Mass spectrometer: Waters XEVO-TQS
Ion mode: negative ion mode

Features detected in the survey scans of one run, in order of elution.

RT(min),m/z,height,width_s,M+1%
5.81,205.794,4.4e6,75,-
5.81,304.919,3.5e6,12,-
5.81,305.175,3.0e6,18,-
5.81,325.665,2.4e6,20,-
5.81,232.305,2.1e6,10,-
5.85,317.021,3.1e6,22,-
5.85,223.596,3.0e6,59,-
5.85,316.637,2.0e6,24,-
5.88,223.724,2.6e6,27,-
5.91,283.532,5.9e6,8,-
5.91,282.700,5.8e6,10,-
5.91,137.848,3.6e6,31,-
5.91,223.980,3.5e6,43,-
5.91,283.660,3.5e6,14,-
5.91,316.509,2.6e6,41,-
5.91,325.730,2.4e6,22,-
5.91,269.061,2.3e6,29,-
5.91,254.909,1.4e6,20,-
5.95,283.148,1.1e7,10,-
5.95,283.020,1.1e7,10,-
5.95,282.956,1.1e7,10,-
5.95,283.084,1.0e7,10,-
5.95,283.276,9.7e6,12,-
5.95,283.212,9.6e6,12,-
5.95,283.340,9.6e6,14,-
5.95,282.892,9.0e6,10,-
5.95,282.828,8.9e6,10,-
5.95,282.764,8.4e6,14,-
5.95,309.465,7.9e6,18,-
5.95,283.404,7.3e6,12,-
5.95,283.468,6.9e6,14,-
5.95,62.341,5.1e6,96,-
5.95,283.596,4.9e6,14,-
5.95,137.720,2.7e6,53,-
5.95,138.297,2.5e6,14,-
5.98,308.953,1.1e7,20,-
5.98,309.209,1.0e7,16,-
5.98,309.337,9.4e6,16,-
5.98,62.277,9.1e6,82,-
5.98,309.530,6.7e6,16,-
